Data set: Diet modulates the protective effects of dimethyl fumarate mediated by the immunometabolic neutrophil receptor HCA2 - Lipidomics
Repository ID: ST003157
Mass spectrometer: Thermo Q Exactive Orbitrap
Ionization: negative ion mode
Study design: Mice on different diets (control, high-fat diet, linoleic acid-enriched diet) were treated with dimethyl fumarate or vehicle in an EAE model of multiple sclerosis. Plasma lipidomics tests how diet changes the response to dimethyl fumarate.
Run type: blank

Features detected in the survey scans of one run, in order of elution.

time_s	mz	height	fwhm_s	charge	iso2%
2182	583.870	2.1e4	23	-	-
2182	684.431	2.0e4	12	-	-
2182	410.813	1.9e4	23	-	-
2182	698.763	1.8e4	23	-	-
2182	497.788	1.8e4	34	-	-
2183	750.845	2.7e4	155	-	-
2183	671.882	2.2e4	53	-	-
2183	789.830	1.8e4	7	-	-
2185	810.863	2.7e4	40	-	-
2185	330.964	2.0e4	25	-	-
2185	1060.760	1.9e4	19	-	-
2185	740.849	1.8e4	12	-	-
2186	634.889	2.8e4	51	-	-
2186	718.764	1.8e4	27	-	-
2188	878.851	2.4e4	45	-	-
2188	1182.724	2.1e4	24	-	-
2188	896.756	1.9e4	20	-	-
2189	739.868	1.9e4	21	-	-
2190	1124.767	3.1e4	40	-	-
2190	934.822	2.6e4	15	-	-
2190	1250.709	2.5e4	17	-	-
2190	970.827	2.3e4	11	-	-
2190	851.092	2.2e4	13	-	-
2190	730.858	2.1e4	15	-	-
2190	704.816	2.0e4	12	-	-
2190	1055.785	1.8e4	10	-	-
2190	964.823	1.8e4	12	-	-
2191	1277.081	2.7e4	65	1	-
2191	673.449	2.0e4	12	-	-
2191	646.941	2.0e4	9	-	-
2191	821.499	1.9e4	15	-	-
2191	744.493	1.9e4	32	-	-
2191	1008.783	1.9e4	9	-	-
2191	1305.110	1.7e4	13	-	-
2194	1022.798	2.7e4	29	-	-
2194	1149.789	2.4e4	30	-	-
2194	566.901	2.1e4	20	-	-
2195	861.829	3.3e4	8	-	-
2195	1027.830	2.2e4	14	-	-
2195	944.855	1.9e4	8	-	-
2197	742.874	1.8e4	9	-	-
2198	924.787	2.0e4	6	-	-
2198	519.150	2.0e4	9	-	-
2198	818.833	1.9e4	7	-	-
2199	367.907	2.4e4	12	-	-
2200	503.882	4.5e4	8	-	-
2202	1160.830	7.8e4	8	-	-
2202	1092.841	7.0e4	14	-	-
2202	1364.792	5.5e4	8	-	-
2205	840.870	8.0e4	11	-	-
2205	963.328	7.6e4	10	-	-
2205	604.872	7.2e4	15	-	-
2205	970.827	6.0e4	14	-	-
2205	1676.693	6.0e4	11	-	-
2205	1446.732	5.9e4	10	-	-
2205	808.838	5.8e4	14	-	-
2205	1425.755	5.6e4	10	-	-
2205	1052.828	5.5e4	15	-	-
2205	672.861	5.0e4	15	-	-
2205	1296.798	5.0e4	9	-	-
2205	800.369	4.9e4	15	-	-
2205	1379.752	4.8e4	9	-	-
2205	668.842	3.4e4	112	-	-
2205	1421.742	3.2e4	14	-	-
2207	383.982	8.1e4	14	-	-
2207	850.903	7.2e4	11	-	-
2207	458.001	7.1e4	15	-	-
2207	1306.752	5.4e4	14	-	-
2207	918.890	5.2e4	9	-	-
2207	1272.768	4.8e4	12	-	-
2207	1204.776	4.1e4	16	-	-
2207	600.854	3.5e4	20	-	-
2207	1042.812	3.0e4	19	-	-
2209	782.915	6.5e4	11	-	-
2209	1226.779	5.8e4	10	-	-
2210	902.837	6.3e4	14	-	-
2210	780.877	4.8e4	15	-	-
2210	712.890	4.4e4	9	-	-
2210	764.858	4.1e4	11	-	-
2213	420.842	4.9e4	9	-	-
2213	394.891	3.7e4	10	-	-
2213	503.884	2.8e4	16	-	-
2213	606.040	2.4e4	18	-	-
2213	736.831	2.2e4	10	-	-
2214	688.742	5.1e4	7	-	-
2214	502.781	3.8e4	9	-	-
2214	571.851	3.6e4	9	-	-
2214	434.858	3.0e4	9	-	-
2214	598.855	2.5e4	12	-	-
2214	496.791	2.4e4	7	-	-
2214	585.867	2.2e4	13	-	-
2214	408.908	1.9e4	9	-	-
2214	800.863	1.8e4	13	-	-
2214	734.830	1.8e4	10	-	-
2216	718.860	3.0e4	20	-	-
2216	786.848	2.8e4	13	-	-
2216	646.860	2.5e4	16	-	-
2216	732.875	2.3e4	18	-	-
2216	782.835	1.9e4	13	-	-
2216	679.852	1.9e4	13	-	-
2216	543.876	1.9e4	21	-	-
2217	674.727	7.7e4	9	1	-
2217	498.786	6.9e4	13	-	-
2217	497.814	6.7e4	9	-	-
2217	465.788	6.3e4	7	-	-
2217	512.801	6.1e4	11	-	-
2217	413.793	5.2e4	7	-	-
2217	479.804	4.8e4	7	-	-
2217	670.733	4.3e4	9	1	-
2217	656.718	4.1e4	7	-	-
2217	557.835	3.9e4	9	-	-
2217	467.787	3.7e4	7	-	-
2217	481.803	3.7e4	7	-	-
2217	483.834	3.6e4	7	1	-
2217	557.799	3.5e4	6	-	-
2217	684.749	3.1e4	10	-	-
2217	427.808	3.0e4	7	-	-
2217	543.783	3.0e4	9	-	-
2217	497.850	2.7e4	9	-	-
2217	463.769	2.4e4	9	-	-
2217	380.886	2.2e4	7	-	-
2217	395.782	2.0e4	15	-	-
2217	571.815	1.9e4	7	-	-
2217	567.821	1.8e4	7	-	-
2217	350.859	1.8e4	12	-	-
2231	500.787	6.5e4	14	-	-
2231	674.729	4.9e4	10	-	-
2231	413.793	4.5e4	10	-	-
2231	660.713	3.4e4	14	1	-
2231	380.887	1.8e4	8	-	-
2234	352.855	7.9e4	14	-	-
2234	366.871	5.9e4	14	-	-
2234	497.815	5.4e4	10	-	-
2234	498.787	5.4e4	10	-	-
2234	514.803	5.1e4	14	-	-
2234	512.802	4.0e4	10	-	-
2234	467.788	3.0e4	10	-	-
2234	670.734	2.8e4	10	-	-
2234	656.719	2.2e4	13	1	-
2247	366.871	2.2e4	8	-	-
2249	469.784	4.5e4	8	-	-
2249	483.799	4.1e4	7	-	-
2249	352.855	2.4e4	7	-	-
2264	469.783	6.5e4	10	-	-
2264	483.799	6.1e4	11	-	-
2264	352.855	3.1e4	11	-	-
2264	500.787	2.6e4	8	-	-
2264	498.787	2.6e4	11	-	-
2264	366.871	2.6e4	11	-	-
2264	465.789	2.5e4	8	-	-
2264	497.815	2.4e4	11	-	-
2264	413.793	2.2e4	8	-	-
2264	512.802	2.1e4	11	-	-
2264	514.802	1.9e4	8	-	-
